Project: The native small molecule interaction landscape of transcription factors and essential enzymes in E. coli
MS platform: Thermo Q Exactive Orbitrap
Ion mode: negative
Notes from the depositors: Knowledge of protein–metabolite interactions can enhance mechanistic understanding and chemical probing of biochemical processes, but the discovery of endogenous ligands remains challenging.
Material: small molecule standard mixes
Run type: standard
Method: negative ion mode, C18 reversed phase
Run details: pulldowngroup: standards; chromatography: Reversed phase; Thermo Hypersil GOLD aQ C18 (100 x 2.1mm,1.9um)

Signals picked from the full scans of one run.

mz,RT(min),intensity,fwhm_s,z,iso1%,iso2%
659.383,4.59,2.8e5,4,-,-,-
601.229,4.59,2.2e5,5,1,34,-
411.259,4.59,1.7e5,4,-,-,-
523.213,4.59,1.7e5,5,-,-,-
557.195,4.59,1.4e5,5,-,-,-
339.139,4.59,1.4e5,4,-,-,-
301.096,4.61,3.9e6,6,1,14,2
239.126,4.61,9.9e5,6,1,11,-
285.119,4.61,6.0e5,6,1,18,34
369.083,4.61,4.3e5,8,1,13,-
291.068,4.61,4.0e5,7,1,14,33
431.054,4.61,3.9e5,7,1,19,-
365.266,4.61,3.0e5,4,-,-,-
495.224,4.61,2.5e5,4,1,24,-
229.097,4.61,1.5e5,6,-,-,-
417.209,4.61,1.4e5,5,-,-,-
325.238,4.63,3.3e5,7,1,24,-
211.133,4.64,5.6e5,70,-,-,-
230.147,4.64,2.7e5,82,-,-,-
251.126,4.64,1.5e5,135,1,14,-
271.228,4.64,1.4e5,9,-,-,-
257.175,4.70,4.8e5,7,1,16,-
501.134,4.71,3.1e5,7,1,37,-
313.097,4.77,1.3e5,55,-,-,-
285.207,4.78,1.4e5,52,1,21,-
354.896,4.80,1.6e5,61,-,-,-
277.051,4.82,5.5e5,6,1,17,-
512.962,4.82,1.3e5,5,-,-,-
304.914,4.84,9.3e5,83,-,-,-
278.915,4.86,1.5e5,73,-,-,-
415.109,4.89,2.3e5,4,1,28,-
276.919,4.89,1.2e5,79,-,-,-
269.212,4.91,4.9e5,18,1,16,-
383.280,4.93,2.2e5,11,1,23,-
297.243,4.95,1.4e6,8,1,21,2
250.145,4.96,2.8e5,5,-,-,-
381.113,4.96,1.3e5,5,-,-,-
271.228,4.98,2.8e5,12,1,19,-
291.139,4.98,1.8e5,5,1,19,-
299.259,5.02,1.5e5,11,1,19,-
199.170,5.04,4.8e5,8,-,-,-
185.154,5.07,7.2e5,6,1,12,-
391.285,5.09,1.3e5,9,1,35,-
330.077,5.11,4.7e5,5,1,22,-
311.259,5.14,3.1e5,10,1,21,-
283.228,5.16,1.3e5,16,1,20,-
367.285,5.18,2.4e5,9,1,24,-
593.161,5.18,2.0e5,11,1,42,-
425.118,5.23,3.7e5,5,1,31,-
288.936,5.27,1.9e5,100,1,15,-
199.170,5.38,3.7e6,6,1,13,-
329.128,5.38,3.9e5,6,1,15,-
267.158,5.38,1.8e5,6,-,-,-
295.228,5.38,1.3e5,22,1,22,-
223.028,5.40,2.0e5,5,-,-,-
327.254,5.40,1.2e5,70,-,-,-
297.243,5.43,8.3e5,30,1,21,-
419.244,5.43,6.3e5,6,1,26,-
164.926,5.43,2.6e5,112,-,-,-
299.259,5.47,6.1e5,11,1,19,-
425.327,5.47,1.7e5,15,1,31,-
336.124,5.49,1.3e5,5,-,-,-
339.290,5.54,1.3e6,9,1,23,2
413.327,5.63,1.4e5,13,1,25,-
213.185,5.68,7.6e6,7,1,14,1
343.144,5.68,5.3e5,5,1,16,-
281.173,5.68,4.6e5,6,1,14,-
411.131,5.68,2.1e5,5,1,16,-
299.201,5.72,5.5e5,6,1,23,-
241.217,5.74,8.5e5,10,1,17,-
353.306,5.74,3.1e5,11,1,26,-
409.332,5.74,1.8e5,11,1,31,-
242.943,5.83,4.4e5,107,-,-,-
467.374,5.97,1.6e5,16,1,34,-
227.201,5.99,6.7e6,7,1,15,1
295.189,5.99,4.2e5,7,1,18,-
357.159,5.99,2.8e5,7,1,17,-
425.147,5.99,1.2e5,8,-,-,-
381.337,6.09,1.1e6,12,1,28,3
301.217,6.13,1.5e5,9,1,26,-
253.217,6.15,8.1e5,11,1,16,-
455.374,6.15,1.3e5,16,1,35,-
451.379,6.23,1.9e5,13,1,29,-
241.217,6.25,3.6e6,10,1,17,1
395.353,6.27,3.0e5,13,1,28,-
309.205,6.27,2.4e5,10,1,20,-
279.233,6.31,7.3e5,10,1,20,-
310.931,6.32,1.8e5,72,-,-,-
378.918,6.41,1.5e5,60,-,-,-
427.233,6.43,3.6e5,122,-,-,-
267.233,6.43,2.7e5,12,1,19,-
509.420,6.43,1.7e5,24,1,37,-
453.177,6.52,6.3e5,11,1,23,-
521.164,6.52,2.7e5,12,1,32,-
365.236,6.52,2.1e5,8,1,17,-
443.148,6.52,1.6e5,9,-,-,-
589.152,6.52,1.4e5,14,1,34,-
255.232,6.53,1.1e8,9,1,17,1
323.220,6.53,7.0e6,10,1,17,2
313.191,6.53,1.6e6,10,1,16,33
